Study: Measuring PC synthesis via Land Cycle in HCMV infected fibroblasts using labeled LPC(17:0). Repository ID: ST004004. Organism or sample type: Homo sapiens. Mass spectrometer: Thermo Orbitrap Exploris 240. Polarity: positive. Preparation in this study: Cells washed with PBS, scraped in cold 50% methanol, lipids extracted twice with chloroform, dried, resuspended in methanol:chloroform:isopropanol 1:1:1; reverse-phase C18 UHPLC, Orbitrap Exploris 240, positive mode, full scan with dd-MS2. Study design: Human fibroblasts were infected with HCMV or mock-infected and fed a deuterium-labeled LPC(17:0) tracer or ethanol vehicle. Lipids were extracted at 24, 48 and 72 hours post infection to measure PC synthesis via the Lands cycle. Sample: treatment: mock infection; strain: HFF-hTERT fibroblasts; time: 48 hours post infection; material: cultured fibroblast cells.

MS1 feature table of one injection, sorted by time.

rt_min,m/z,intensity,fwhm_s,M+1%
7.28,698.5119,5.3e5,3,-
7.28,765.5229,4.7e5,4,-
7.28,769.0534,4.6e5,5,-
7.28,540.5344,4.2e5,5,-
7.28,1513.1048,3.6e5,7,-
7.28,281.0515,3.4e5,3,-
7.28,853.5283,2.1e5,4,-
7.29,813.5455,6.0e5,12,-
7.29,775.0534,3.5e5,8,-
7.30,728.6020,5.3e5,3,-
7.30,789.5517,2.7e5,4,-
7.31,771.0679,6.8e5,6,-
7.31,1477.1033,6.5e5,7,-
7.31,532.5086,6.1e5,3,-
7.31,615.5389,5.7e5,6,-
7.31,1128.7377,5.3e5,4,-
7.31,1498.0852,5.1e5,4,94
7.32,818.5677,6.9e5,10,62
7.32,1251.8301,6.2e5,3,56
7.32,612.1827,3.8e5,8,-
7.32,728.5593,3.7e5,8,-
7.33,1460.0697,5.1e5,5,126
7.33,1482.0550,4.1e5,3,-
7.34,1476.1024,6.4e5,6,-
7.34,760.2217,4.1e5,7,-
7.34,1484.0639,3.6e5,4,-
7.34,1520.0831,3.4e5,5,95
7.35,392.2878,6.9e5,9,-
7.35,800.5195,4.9e5,5,-
7.35,1488.0976,3.7e5,9,-
7.35,1542.0694,2.8e5,3,-
7.36,589.5189,5.8e5,7,60
7.36,1526.1152,3.7e5,4,-
7.38,1527.1169,6.3e5,6,-
7.38,782.0607,6.1e5,5,-
7.38,579.4019,5.9e5,6,-
7.38,1486.0785,4.1e5,5,65
7.38,761.2202,3.3e5,4,-
7.39,686.2015,5.9e5,21,-
7.39,541.4456,4.5e5,5,-
